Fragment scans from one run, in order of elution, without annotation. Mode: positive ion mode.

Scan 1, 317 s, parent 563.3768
m/z (Th)	rel_int
563.374	100
561.790	12
531.003	11
504.977	7
489.054	6
454.936	7
425.929	8
407.972	6
405.006	7
396.926	7
393.010	10
392.975	6
392.045	11
379.938	8
378.935	8
370.776	8
365.022	7
358.952	9
314.206	12
297.348	10
292.939	10
291.223	6
278.999	8
178.994	10
173.078	8
149.006	9
114.111	14
98.975	9

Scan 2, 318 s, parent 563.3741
m/z (Th)	rel_int
563.373	100
561.357	9
519.178	9
504.289	9
489.019	10
472.150	9
460.815	12
427.966	15
406.909	8
381.048	8
376.930	13
358.440	12
354.881	9
346.938	13
327.084	10
316.975	9
302.934	9
302.059	17
288.935	10
279.198	12
276.961	9
264.975	12
232.951	12
226.976	13
177.985	14
162.028	10
156.984	10
131.005	17

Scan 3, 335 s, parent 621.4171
m/z (Th)	rel_int
621.419	100
573.208	11
559.000	11
558.042	9
540.006	8
495.910	12
460.120	10
457.986	10
456.957	10
439.905	9
431.077	10
424.490	15
422.008	9
414.018	10
368.919	14
350.011	11
337.977	8
331.000	12
321.208	8
298.151	10
259.970	14
251.158	8
220.987	15
205.078	10
151.009	13
136.077	10
131.001	12
87.041	10

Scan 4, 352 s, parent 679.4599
m/z (Th)	rel_int
679.462	100
637.036	8
631.719	13
623.006	8
615.985	11
604.885	14
584.948	9
583.885	8
575.095	8
551.940	8
539.074	9
513.839	8
509.926	12
504.978	12
476.853	8
474.883	10
472.008	8
427.021	9
426.184	8
407.932	13
400.924	9
351.866	8
281.979	14
162.984	8
152.934	11
149.016	10
141.002	12
100.989	7

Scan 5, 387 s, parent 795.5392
m/z (Th)	rel_int
795.540	100
733.901	8
725.443	13
703.014	9
681.367	8
654.997	9
653.776	12
645.962	8
628.205	8
620.392	8
593.308	8
581.753	8
545.884	9
519.862	8
509.938	9
493.274	8
466.332	8
420.869	8
327.210	9
317.042	8
290.982	11
260.050	14
178.960	12
177.111	9
175.131	11
163.006	10
156.989	8
151.010	9

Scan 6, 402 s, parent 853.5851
m/z (Th)	rel_int
853.584	100
829.018	9
826.119	8
807.985	8
781.452	8
759.727	10
727.094	10
722.711	11
691.885	8
648.482	9
623.114	9
606.181	8
584.817	8
558.145	9
551.491	9
414.960	9
407.298	10
317.878	12
308.995	12
289.198	10
278.936	11
270.979	11
236.019	8
177.013	15
176.134	10
176.070	11
162.018	11
149.011	12

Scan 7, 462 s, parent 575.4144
m/z (Th)	rel_int
575.407	100
573.418	8
573.366	9
518.228	9
510.218	5
492.265	9
458.170	11
452.985	7
433.942	10
429.066	9
424.974	9
408.941	7
381.949	7
348.856	7
343.953	9
339.053	8
329.956	7
315.010	9
312.317	6
297.239	8
275.141	8
254.988	7
250.822	8
243.282	10
223.079	10
205.042	7
184.210	7
45.024	7

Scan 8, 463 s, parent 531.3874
m/z (Th)	rel_int
531.384	100
529.242	9
518.821	12
495.282	8
488.325	8
471.274	8
437.201	8
432.230	8
415.216	8
403.065	7
372.900	13
350.912	7
348.084	10
340.254	10
332.978	8
295.179	8
270.963	10
262.889	8
260.914	12
246.864	8
194.024	9
182.042	11
175.056	8
167.046	12
164.941	11
159.081	8
155.070	9
115.039	7

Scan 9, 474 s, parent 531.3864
m/z (Th)	rel_int
531.385	100
529.800	16
513.415	9
493.743	10
487.333	10
462.798	8
458.936	7
452.494	9
444.872	9
403.248	7
395.928	9
383.189	7
362.971	7
353.983	9
327.703	10
318.126	11
293.038	11
266.872	13
258.818	7
242.049	13
239.126	13
228.032	9
218.080	10
212.964	11
164.926	8
161.134	8
140.978	10
67.943	9

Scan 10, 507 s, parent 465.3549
m/z (Th)	rel_int
465.355	100
457.022	11
429.210	10
395.249	6
377.313	11
354.240	6
353.274	10
353.227	12
350.049	7
343.184	7
311.103	9
286.938	7
285.096	8
273.108	10
257.257	9
257.120	8
253.008	7
239.145	9
230.078	7
210.128	11
204.058	10
194.046	4
193.194	10
176.060	15
149.018	9
101.023	10
75.110	6

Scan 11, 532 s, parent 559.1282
m/z (Th)	rel_int
559.130	100
525.229	11
520.211	13
515.344	9
473.027	9
434.687	10
404.738	8
375.099	9
373.096	9
362.444	9
335.205	10
328.776	10
327.962	11
301.110	9
301.051	10
300.917	11
298.082	12
285.814	8
256.886	9
249.127	10
234.942	9
229.222	8
218.200	10
205.055	10
184.896	14
164.926	11
158.017	9
102.064	13

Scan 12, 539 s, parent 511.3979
m/z (Th)	rel_int
511.398	100
509.365	18
500.387	13
477.035	12
475.278	14
455.263	16
399.278	20
372.167	17
371.152	20
367.233	15
365.007	19
344.056	17
340.148	15
338.957	11
312.752	16
311.295	15
310.867	17
283.264	31
272.067	16
258.258	14
257.256	12
256.264	30
233.084	17
228.236	15
225.219	12
146.914	10
125.136	26
102.102	20

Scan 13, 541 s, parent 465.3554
m/z (Th)	rel_int
465.354	100
463.273	5
458.897	3
450.221	5
447.270	4
445.275	3
441.324	6
428.292	3
419.920	6
403.352	5
402.167	7
401.378	6
353.232	12
342.782	5
312.703	6
282.179	4
271.860	5
267.115	6
262.184	5
245.037	6
162.051	7
158.015	7
140.962	6
140.073	3
138.902	4
135.001	5
80.953	7
54.933	7

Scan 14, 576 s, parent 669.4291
m/z (Th)	rel_int
669.426	100
667.096	16
653.468	17
533.320	13
483.366	13
461.721	12
453.336	13
446.770	13
413.221	15
411.260	13
410.180	17
401.725	12
398.933	15
397.226	19
394.159	13
342.775	22
331.225	15
258.924	12
234.169	15
233.167	12
229.141	12
227.129	24
225.219	15
203.136	16
200.133	13
138.850	13
103.918	15
87.045	17

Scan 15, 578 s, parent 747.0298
m/z (Th)	rel_int
582.330	19
487.355	32
487.043	18
482.465	22
429.284	23
410.973	19
371.278	17
368.735	20
356.970	18
330.187	17
274.028	17
273.242	16
273.189	21
251.181	21
248.861	18
244.163	16
222.865	17
220.205	20
216.144	22
215.146	18
209.981	16
186.122	63
181.954	18
175.133	100
157.104	44
117.091	31
101.098	18
44.952	19

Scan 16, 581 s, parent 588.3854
m/z (Th)	rel_int
588.386	100
585.414	15
565.391	18
554.296	17
552.692	16
506.976	15
487.363	15
461.123	14
460.319	13
433.375	13
429.279	12
424.822	14
419.101	16
395.806	13
391.963	13
342.766	15
308.154	19
301.000	12
285.233	12
273.206	12
264.138	13
261.132	12
218.912	13
175.035	13
157.123	25
149.132	17
118.151	14
87.047	17

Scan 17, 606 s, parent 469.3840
m/z (Th)	rel_int
469.386	100
467.306	16
463.264	13
428.300	14
427.264	11
385.188	10
375.261	11
361.201	11
327.106	11
318.797	12
284.807	11
271.310	10
242.130	13
239.145	16
230.986	11
230.914	12
198.074	10
177.117	14
177.048	12
176.076	15
175.049	12
174.048	14
174.019	12
162.908	11
162.051	14
156.104	12
146.907	10
132.989	12

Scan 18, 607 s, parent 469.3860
m/z (Th)	rel_int
469.384	100
467.540	8
466.543	9
466.376	14
432.349	9
430.982	13
429.315	12
426.286	11
425.333	12
367.221	13
340.929	9
323.799	13
304.931	10
304.882	9
304.799	12
285.831	10
271.149	11
242.950	9
242.297	9
239.114	16
234.148	8
227.198	11
198.956	11
184.890	12
162.905	15
135.001	12
123.041	12
82.943	17

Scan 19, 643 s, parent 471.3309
m/z (Th)	rel_int
471.327	100
469.468	9
469.300	10
467.265	8
433.350	12
431.321	12
429.313	11
425.282	11
413.262	18
387.153	12
371.144	9
335.126	9
319.226	11
269.861	14
268.993	9
268.808	11
246.078	18
231.022	15
210.056	8
194.115	12
184.894	13
176.063	18
161.023	11
158.963	12
158.020	12
136.035	18
134.018	13
87.098	18

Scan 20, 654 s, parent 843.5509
m/z (Th)	rel_int
843.547	100
841.566	23
841.077	26
823.422	16
821.549	15
706.453	17
676.316	17
475.299	15
423.916	15
369.762	18
313.761	20
300.999	15
287.685	25
287.179	16
268.826	19
262.940	20
262.160	15
261.163	16
229.138	78
215.148	16
209.103	16
203.127	30
200.122	21
157.832	18
157.151	23
145.088	30
88.043	16
87.044	45

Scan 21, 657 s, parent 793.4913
m/z (Th)	rel_int
793.486	100
756.992	13
735.440	15
724.456	13
627.013	20
624.809	13
559.521	12
559.020	12
556.931	13
545.635	16
523.460	12
517.700	13
413.934	16
340.993	20
328.013	13
327.801	12
322.914	13
282.825	13
252.885	13
231.089	15
227.202	15
218.924	15
216.921	14
191.903	12
176.067	20
166.100	16
132.099	18
130.155	13

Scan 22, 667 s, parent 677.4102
m/z (Th)	rel_int
677.408	100
675.444	28
675.401	18
663.439	21
642.054	15
628.461	15
515.305	14
479.305	15
471.063	17
425.889	19
346.785	14
339.181	16
317.039	15
285.126	16
250.976	16
248.093	19
247.136	16
245.087	14
234.036	14
226.959	14
216.925	15
196.870	17
190.921	17
174.053	19
162.054	15
150.934	19
120.983	13
87.047	14

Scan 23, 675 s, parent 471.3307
m/z (Th)	rel_int
471.328	100
469.398	9
457.150	5
425.316	11
425.287	8
411.991	6
405.000	11
381.799	7
336.803	8
287.171	5
283.839	7
268.994	7
257.025	9
232.897	7
223.091	12
216.920	10
215.069	8
210.045	7
196.862	8
191.034	10
184.978	10
176.089	10
176.065	12
175.032	7
151.898	13
134.999	12
132.992	11

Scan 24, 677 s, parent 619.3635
m/z (Th)	rel_int
619.365	100
616.588	22
616.339	13
579.024	15
578.417	11
575.370	10
573.371	11
569.326	12
561.422	11
485.369	10
398.087	11
396.078	10
357.131	18
338.347	10
333.065	14
302.063	14
300.972	11
285.814	11
242.851	12
234.081	10
186.991	10
176.063	24
170.030	14
162.991	15
162.055	11
148.034	16
107.965	14
80.951	12

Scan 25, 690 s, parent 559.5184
m/z (Th)	rel_int
559.516	100
557.359	7
518.156	8
516.321	22
515.316	14
491.211	9
469.305	8
457.283	11
388.978	8
368.732	10
366.951	7
359.002	7
326.869	7
295.073	9
294.971	8
250.916	7
243.006	9
226.947	11
217.081	7
205.044	9
182.891	7
177.013	7
175.046	9
158.965	7
158.022	11
150.927	8
90.979	8
80.946	10

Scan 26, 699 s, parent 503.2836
m/z (Th)	rel_int
503.285	100
501.346	21
492.027	11
478.327	12
474.153	14
458.282	13
457.275	10
437.241	11
411.274	14
400.241	11
399.236	15
371.206	12
332.986	11
320.873	14
317.213	10
313.193	16
300.963	15
299.265	14
257.046	11
252.874	12
240.854	10
232.097	10
179.099	13
175.039	29
163.047	17
162.049	11
153.000	10
135.008	10

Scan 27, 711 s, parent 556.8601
m/z (Th)	rel_int
554.363	49
553.839	96
553.345	60
515.448	51
487.332	47
470.980	52
437.053	62
426.947	59
387.963	56
353.826	48
352.905	96
343.912	46
320.865	47
306.067	53
287.989	69
284.827	53
233.914	51
226.953	100
218.925	59
216.930	53
207.093	59
200.955	47
192.989	52
184.888	70
182.958	46
166.082	67
145.084	47
106.968	54

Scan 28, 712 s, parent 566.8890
m/z (Th)	rel_int
548.244	17
448.988	19
433.190	20
430.901	17
426.316	23
363.923	17
362.919	27
311.931	16
311.314	28
305.939	17
300.318	19
299.303	47
299.031	18
298.021	19
294.939	26
285.304	16
283.270	17
268.961	17
261.959	19
252.877	17
232.991	20
226.950	100
206.891	18
194.199	21
175.041	17
162.054	44
158.966	19
134.021	20

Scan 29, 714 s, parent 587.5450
m/z (Th)	rel_int
587.545	100
584.575	7
580.133	8
546.993	8
529.002	7
455.355	10
422.885	9
412.977	13
369.131	8
354.899	8
347.915	9
317.140	9
294.933	8
286.873	7
284.907	9
246.925	9
232.941	11
226.981	8
226.953	16
225.875	7
216.934	10
216.915	9
199.135	10
192.983	9
184.891	8
176.059	15
158.964	13
132.987	9

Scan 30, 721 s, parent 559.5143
m/z (Th)	rel_int
559.516	100
536.368	9
516.311	9
515.316	21
513.474	7
503.357	9
478.808	10
437.186	7
393.235	10
357.154	8
352.812	7
301.210	8
298.024	8
270.969	7
263.021	8
229.081	8
226.955	20
217.937	7
216.924	20
200.953	19
177.056	8
176.068	12
162.046	7
159.965	9
158.966	15
107.973	12
95.088	9
94.092	9

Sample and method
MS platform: maXis
Run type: blank
Title: CF Strains Todd Hewitt Agar
Accession: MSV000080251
